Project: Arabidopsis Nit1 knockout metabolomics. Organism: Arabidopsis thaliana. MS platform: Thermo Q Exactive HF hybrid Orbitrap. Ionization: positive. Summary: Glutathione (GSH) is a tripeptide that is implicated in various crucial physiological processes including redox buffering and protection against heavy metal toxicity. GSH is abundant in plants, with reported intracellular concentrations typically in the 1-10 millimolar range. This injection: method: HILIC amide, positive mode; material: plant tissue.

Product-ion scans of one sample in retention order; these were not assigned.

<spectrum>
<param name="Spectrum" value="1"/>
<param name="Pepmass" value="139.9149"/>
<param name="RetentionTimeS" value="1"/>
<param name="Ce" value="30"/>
<mass>52.237 54.803 56.592 63.206 64.981 109.963 116.972</mass>
<abundance>555 522 618 579 570 756 999</abundance>
</spectrum>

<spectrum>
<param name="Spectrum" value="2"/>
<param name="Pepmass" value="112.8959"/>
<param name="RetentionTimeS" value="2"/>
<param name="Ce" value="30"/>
<mass>96.044 112.896</mass>
<abundance>450 999</abundance>
</spectrum>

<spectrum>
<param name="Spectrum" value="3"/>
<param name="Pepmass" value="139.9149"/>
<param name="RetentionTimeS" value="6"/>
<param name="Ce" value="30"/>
<mass>63.766 65.581 67.529 77.865 83.735 116.972 130.633</mass>
<abundance>712 695 774 815 695 999 813</abundance>
</spectrum>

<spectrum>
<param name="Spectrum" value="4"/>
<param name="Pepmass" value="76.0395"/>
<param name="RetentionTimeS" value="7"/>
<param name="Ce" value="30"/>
<mass>67.793 76.039</mass>
<abundance>666 999</abundance>
</spectrum>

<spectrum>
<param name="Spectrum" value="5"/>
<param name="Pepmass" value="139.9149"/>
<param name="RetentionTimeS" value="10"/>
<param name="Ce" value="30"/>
<mass>54.674 70.867 95.493 116.972</mass>
<abundance>544 585 670 999</abundance>
</spectrum>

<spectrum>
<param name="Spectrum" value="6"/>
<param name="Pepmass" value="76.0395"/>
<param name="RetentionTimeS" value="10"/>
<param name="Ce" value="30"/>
<mass>58.422 76.040</mass>
<abundance>546 999</abundance>
</spectrum>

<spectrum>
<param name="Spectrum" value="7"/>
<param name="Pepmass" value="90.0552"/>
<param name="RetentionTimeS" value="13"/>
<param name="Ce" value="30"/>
<mass>72.081 90.055</mass>
<abundance>999 147</abundance>
</spectrum>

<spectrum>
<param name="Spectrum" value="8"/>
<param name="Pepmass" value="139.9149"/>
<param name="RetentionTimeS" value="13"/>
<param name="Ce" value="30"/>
<mass>53.143 57.885 75.617 90.580 98.460 116.972</mass>
<abundance>682 661 706 604 639 999</abundance>
</spectrum>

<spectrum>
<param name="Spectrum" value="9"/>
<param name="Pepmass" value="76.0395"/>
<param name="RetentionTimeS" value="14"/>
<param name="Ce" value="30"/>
<mass>58.066 76.039</mass>
<abundance>750 999</abundance>
</spectrum>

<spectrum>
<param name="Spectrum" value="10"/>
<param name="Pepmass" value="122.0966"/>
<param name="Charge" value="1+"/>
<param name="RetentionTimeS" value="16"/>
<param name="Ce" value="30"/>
<mass>79.054 122.097</mass>
<abundance>12 999</abundance>
</spectrum>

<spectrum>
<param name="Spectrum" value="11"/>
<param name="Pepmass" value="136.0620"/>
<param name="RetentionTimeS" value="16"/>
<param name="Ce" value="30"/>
<mass>99.032 136.062</mass>
<abundance>20 999</abundance>
</spectrum>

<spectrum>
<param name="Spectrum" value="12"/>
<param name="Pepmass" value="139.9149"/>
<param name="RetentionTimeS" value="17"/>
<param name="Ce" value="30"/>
<mass>59.132 60.101 72.675 92.235 116.973</mass>
<abundance>644 768 765 679 999</abundance>
</spectrum>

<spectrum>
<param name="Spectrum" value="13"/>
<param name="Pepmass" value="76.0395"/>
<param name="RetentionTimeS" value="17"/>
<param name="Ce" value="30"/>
<mass>76.039</mass>
<abundance>999</abundance>
</spectrum>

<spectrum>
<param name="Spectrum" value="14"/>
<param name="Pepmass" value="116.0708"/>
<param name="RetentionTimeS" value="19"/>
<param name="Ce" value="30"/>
<mass>70.065 116.071</mass>
<abundance>999 237</abundance>
</spectrum>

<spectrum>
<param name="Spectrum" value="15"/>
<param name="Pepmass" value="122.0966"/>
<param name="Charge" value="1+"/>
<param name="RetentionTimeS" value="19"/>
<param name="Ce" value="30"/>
<mass>98.910 122.097</mass>
<abundance>7 999</abundance>
</spectrum>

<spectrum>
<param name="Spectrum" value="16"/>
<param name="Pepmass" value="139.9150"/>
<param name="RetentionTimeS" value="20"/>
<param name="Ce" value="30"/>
<mass>67.515 72.804 112.076 115.897</mass>
<abundance>740 801 999 767</abundance>
</spectrum>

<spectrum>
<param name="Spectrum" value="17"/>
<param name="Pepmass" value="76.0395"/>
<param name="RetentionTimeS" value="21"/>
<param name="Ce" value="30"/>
<mass>53.683 54.847 65.855 76.040</mass>
<abundance>613 551 550 999</abundance>
</spectrum>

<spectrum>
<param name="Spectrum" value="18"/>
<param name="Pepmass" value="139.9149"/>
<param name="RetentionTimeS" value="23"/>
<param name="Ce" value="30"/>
<mass>50.921 101.069 116.972</mass>
<abundance>758 734 999</abundance>
</spectrum>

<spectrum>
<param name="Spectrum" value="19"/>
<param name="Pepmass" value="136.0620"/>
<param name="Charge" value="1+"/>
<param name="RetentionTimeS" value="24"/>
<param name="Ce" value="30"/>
<mass>66.993 136.062</mass>
<abundance>19 999</abundance>
</spectrum>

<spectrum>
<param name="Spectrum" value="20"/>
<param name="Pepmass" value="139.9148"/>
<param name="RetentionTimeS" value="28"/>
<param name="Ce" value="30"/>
<mass>61.095 71.079 85.298 102.837 110.996</mass>
<abundance>879 986 953 999 982</abundance>
</spectrum>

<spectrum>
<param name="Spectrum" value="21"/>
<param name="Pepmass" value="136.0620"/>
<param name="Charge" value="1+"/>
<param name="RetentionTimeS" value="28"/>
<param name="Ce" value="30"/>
<mass>122.933 136.062</mass>
<abundance>28 999</abundance>
</spectrum>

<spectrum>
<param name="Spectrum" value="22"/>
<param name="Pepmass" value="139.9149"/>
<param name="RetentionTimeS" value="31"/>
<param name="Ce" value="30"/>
<mass>56.350 59.869 67.153 75.923 116.972 126.201</mass>
<abundance>500 405 451 429 999 410</abundance>
</spectrum>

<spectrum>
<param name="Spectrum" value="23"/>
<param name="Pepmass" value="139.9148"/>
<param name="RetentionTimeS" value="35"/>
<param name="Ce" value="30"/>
<mass>55.012 83.070 101.030 116.972</mass>
<abundance>691 775 628 999</abundance>
</spectrum>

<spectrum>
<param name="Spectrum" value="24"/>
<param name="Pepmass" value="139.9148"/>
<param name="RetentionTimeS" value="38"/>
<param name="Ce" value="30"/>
<mass>52.083 52.351 59.384 62.281 62.497 62.998 90.075</mass>
<abundance>952 999 853 883 799 833 972</abundance>
</spectrum>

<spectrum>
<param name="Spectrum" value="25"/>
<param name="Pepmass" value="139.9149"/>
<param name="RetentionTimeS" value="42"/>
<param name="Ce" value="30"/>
<mass>54.291 58.457 71.444 115.630</mass>
<abundance>887 928 999 934</abundance>
</spectrum>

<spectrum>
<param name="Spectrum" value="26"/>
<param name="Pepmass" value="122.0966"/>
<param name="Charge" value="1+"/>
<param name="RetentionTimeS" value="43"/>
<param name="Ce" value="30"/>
<mass>79.054 122.097</mass>
<abundance>13 999</abundance>
</spectrum>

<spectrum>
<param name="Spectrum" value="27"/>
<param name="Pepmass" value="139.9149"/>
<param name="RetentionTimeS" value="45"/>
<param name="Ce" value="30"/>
<mass>52.916 65.043 80.092</mass>
<abundance>999 850 879</abundance>
</spectrum>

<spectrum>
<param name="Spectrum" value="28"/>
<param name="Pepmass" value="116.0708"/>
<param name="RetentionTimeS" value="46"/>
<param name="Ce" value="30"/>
<mass>70.065 116.071</mass>
<abundance>999 206</abundance>
</spectrum>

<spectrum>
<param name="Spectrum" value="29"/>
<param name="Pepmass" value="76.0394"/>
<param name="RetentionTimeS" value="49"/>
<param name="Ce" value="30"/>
<mass>58.066 76.039</mass>
<abundance>892 999</abundance>
</spectrum>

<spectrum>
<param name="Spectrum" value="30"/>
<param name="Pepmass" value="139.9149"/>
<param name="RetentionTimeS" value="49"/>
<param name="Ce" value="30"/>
<mass>50.857 51.101 62.541 65.503 69.119 69.195 84.196 103.029 116.972 124.603 132.702 136.745</mass>
<abundance>888 999 761 803 802 784 773 851 982 768 773 776</abundance>
</spectrum>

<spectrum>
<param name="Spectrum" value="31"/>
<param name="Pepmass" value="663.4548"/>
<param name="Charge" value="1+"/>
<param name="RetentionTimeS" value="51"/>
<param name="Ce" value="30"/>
<mass>57.070 327.078 383.141 439.203 495.266 551.329 607.391 663.454</mass>
<abundance>128 134 400 688 999 454 368 136</abundance>
</spectrum>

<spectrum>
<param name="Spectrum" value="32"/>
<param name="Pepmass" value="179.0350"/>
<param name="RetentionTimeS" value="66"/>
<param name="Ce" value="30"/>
<mass>55.055 56.058 71.990 72.994 114.037 115.041 119.053 120.056 179.039</mass>
<abundance>112 130 139 55 381 999 64 152 54</abundance>
</spectrum>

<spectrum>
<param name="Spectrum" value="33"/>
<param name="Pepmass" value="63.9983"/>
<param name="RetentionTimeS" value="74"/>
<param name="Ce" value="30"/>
<mass>50.883 57.252 58.658</mass>
<abundance>892 999 963</abundance>
</spectrum>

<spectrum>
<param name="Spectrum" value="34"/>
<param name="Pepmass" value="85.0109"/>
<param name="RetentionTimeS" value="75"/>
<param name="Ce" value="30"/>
<mass>57.053 85.011</mass>
<abundance>9 999</abundance>
</spectrum>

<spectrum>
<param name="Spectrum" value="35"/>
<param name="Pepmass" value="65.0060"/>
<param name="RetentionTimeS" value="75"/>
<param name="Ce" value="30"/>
<mass>59.967 65.006</mass>
<abundance>23 999</abundance>
</spectrum>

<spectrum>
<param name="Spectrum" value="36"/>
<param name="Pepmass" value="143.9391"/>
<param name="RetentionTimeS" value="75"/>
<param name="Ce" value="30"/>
<mass>86.002 98.060</mass>
<abundance>571 999</abundance>
</spectrum>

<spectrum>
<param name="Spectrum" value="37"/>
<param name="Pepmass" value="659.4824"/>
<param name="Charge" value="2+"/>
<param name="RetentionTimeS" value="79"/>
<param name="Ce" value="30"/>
<mass>97.101 102.068 117.091 133.086 155.099 177.112 199.124 213.383 216.859 216.881 221.139 238.200 243.151 341.341 561.876 723.440</mass>
<abundance>62 79 78 999 49 505 52 45 82 75 260 42 61 72 42 55</abundance>
</spectrum>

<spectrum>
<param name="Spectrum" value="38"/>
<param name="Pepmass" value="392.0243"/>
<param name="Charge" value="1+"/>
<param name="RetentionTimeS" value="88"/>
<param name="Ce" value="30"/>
<mass>149.023 150.027 242.074 328.025 392.024</mass>
<abundance>74 22 19 32 999</abundance>
</spectrum>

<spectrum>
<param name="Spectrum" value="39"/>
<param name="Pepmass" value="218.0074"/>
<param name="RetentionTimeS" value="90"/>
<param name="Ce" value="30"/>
<mass>144.000 218.009</mass>
<abundance>209 999</abundance>
</spectrum>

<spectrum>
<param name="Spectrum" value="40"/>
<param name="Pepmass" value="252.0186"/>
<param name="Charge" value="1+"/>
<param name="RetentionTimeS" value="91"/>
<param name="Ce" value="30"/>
<mass>84.081 119.053 160.025 188.020</mass>
<abundance>489 42 506 999</abundance>
</spectrum>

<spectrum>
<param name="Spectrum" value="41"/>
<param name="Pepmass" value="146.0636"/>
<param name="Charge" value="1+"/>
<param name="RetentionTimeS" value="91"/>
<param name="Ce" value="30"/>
<mass>55.055 61.011 65.006 75.026 81.034 82.065 87.026 98.060 101.042 103.916 104.050 129.037 146.060</mass>
<abundance>50 54 21 10 9 43 46 32 47 5 5 11 999</abundance>
</spectrum>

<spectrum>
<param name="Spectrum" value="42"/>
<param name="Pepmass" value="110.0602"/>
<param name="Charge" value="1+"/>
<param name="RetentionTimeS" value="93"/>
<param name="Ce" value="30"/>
<mass>82.065 110.060</mass>
<abundance>37 999</abundance>
</spectrum>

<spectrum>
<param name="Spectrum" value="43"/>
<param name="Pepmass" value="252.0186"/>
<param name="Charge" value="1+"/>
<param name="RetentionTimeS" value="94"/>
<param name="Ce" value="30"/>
<mass>84.081 119.053 160.025 188.020</mass>
<abundance>474 42 504 999</abundance>
</spectrum>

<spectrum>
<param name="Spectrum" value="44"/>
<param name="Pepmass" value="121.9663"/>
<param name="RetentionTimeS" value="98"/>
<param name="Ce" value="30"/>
<mass>79.054 107.073 119.024</mass>
<abundance>805 999 436</abundance>
</spectrum>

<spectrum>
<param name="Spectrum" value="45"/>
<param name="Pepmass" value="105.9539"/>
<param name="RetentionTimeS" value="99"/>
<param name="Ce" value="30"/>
<mass>60.045 64.927</mass>
<abundance>60 999</abundance>
</spectrum>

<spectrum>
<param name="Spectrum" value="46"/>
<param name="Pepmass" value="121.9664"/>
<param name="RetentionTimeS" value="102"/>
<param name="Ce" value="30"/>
<mass>93.045 94.042 94.048 107.073</mass>
<abundance>114 167 999 101</abundance>
</spectrum>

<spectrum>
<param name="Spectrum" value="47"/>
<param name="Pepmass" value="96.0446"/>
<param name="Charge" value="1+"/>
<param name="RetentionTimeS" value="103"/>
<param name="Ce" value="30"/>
<mass>78.034 96.045</mass>
<abundance>25 999</abundance>
</spectrum>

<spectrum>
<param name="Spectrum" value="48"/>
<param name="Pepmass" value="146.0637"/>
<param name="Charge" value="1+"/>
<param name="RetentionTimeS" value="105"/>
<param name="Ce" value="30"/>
<mass>55.055 61.011 65.006 75.026 81.034 82.065 87.026 98.060 101.042 129.037 146.062</mass>
<abundance>662 610 144 108 99 401 287 440 410 93 999</abundance>
</spectrum>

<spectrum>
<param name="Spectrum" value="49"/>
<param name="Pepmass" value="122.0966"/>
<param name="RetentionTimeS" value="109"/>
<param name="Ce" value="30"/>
<mass>122.044 122.060 122.097</mass>
<abundance>9 11 999</abundance>
</spectrum>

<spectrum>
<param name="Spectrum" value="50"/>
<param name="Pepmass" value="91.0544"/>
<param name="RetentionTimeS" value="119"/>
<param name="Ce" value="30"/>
<mass>65.039 91.054</mass>
<abundance>155 999</abundance>
</spectrum>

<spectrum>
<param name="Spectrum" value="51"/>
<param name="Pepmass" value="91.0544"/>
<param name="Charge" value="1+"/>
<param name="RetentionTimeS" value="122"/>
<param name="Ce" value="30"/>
<mass>65.039 91.054</mass>
<abundance>161 999</abundance>
</spectrum>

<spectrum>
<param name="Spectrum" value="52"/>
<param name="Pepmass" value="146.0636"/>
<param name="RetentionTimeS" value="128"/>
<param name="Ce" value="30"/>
<mass>55.055 56.050 58.995 61.011 62.929 65.006 70.065 75.026 81.034 82.065 86.060 87.027 91.054 98.060 100.076 101.042 118.065 121.966 122.970 128.050 129.037 146.061</mass>
<abundance>230 18 14 198 47 75 22 69 43 203 100 169 13 143 24 187 47 129 105 94 50 999</abundance>
</spectrum>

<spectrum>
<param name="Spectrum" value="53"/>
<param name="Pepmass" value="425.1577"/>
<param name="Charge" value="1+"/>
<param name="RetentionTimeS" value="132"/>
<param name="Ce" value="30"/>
<mass>105.043 133.854 214.189 214.212 304.217 312.058 425.161</mass>
<abundance>40 46 112 116 49 49 999</abundance>
</spectrum>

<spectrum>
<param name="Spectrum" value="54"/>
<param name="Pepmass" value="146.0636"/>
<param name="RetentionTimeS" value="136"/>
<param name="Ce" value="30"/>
<mass>55.055 61.011 62.929 62.982 65.006 75.026 82.065 87.027 98.060 101.042 118.065 121.966 122.969 128.049 129.037 146.061</mass>
<abundance>257 272 69 28 65 30 240 214 165 259 49 248 165 61 43 999</abundance>
</spectrum>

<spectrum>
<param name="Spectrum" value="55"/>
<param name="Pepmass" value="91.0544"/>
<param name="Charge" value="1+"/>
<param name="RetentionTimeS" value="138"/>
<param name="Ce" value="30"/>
<mass>65.039 91.054</mass>
<abundance>155 999</abundance>
</spectrum>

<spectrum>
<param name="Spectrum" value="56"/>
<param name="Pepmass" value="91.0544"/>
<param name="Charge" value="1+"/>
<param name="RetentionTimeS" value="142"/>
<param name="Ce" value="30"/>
<mass>65.039 91.054</mass>
<abundance>145 999</abundance>
</spectrum>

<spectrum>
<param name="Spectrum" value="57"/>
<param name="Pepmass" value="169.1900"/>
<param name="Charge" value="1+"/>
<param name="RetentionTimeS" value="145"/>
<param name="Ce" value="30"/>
<mass>59.050 101.060 169.190</mass>
<abundance>85 999 693</abundance>
</spectrum>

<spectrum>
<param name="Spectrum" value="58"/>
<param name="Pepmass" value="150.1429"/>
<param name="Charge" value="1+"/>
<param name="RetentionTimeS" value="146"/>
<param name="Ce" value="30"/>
<mass>60.081 91.069 150.143</mass>
<abundance>84 999 275</abundance>
</spectrum>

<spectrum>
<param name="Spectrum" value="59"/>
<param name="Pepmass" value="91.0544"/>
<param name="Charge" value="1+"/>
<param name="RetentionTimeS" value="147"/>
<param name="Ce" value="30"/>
<mass>65.039 91.055</mass>
<abundance>163 999</abundance>
</spectrum>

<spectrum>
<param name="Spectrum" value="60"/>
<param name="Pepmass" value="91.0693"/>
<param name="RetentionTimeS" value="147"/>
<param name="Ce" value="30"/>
<mass>65.039 91.069</mass>
<abundance>53 999</abundance>
</spectrum>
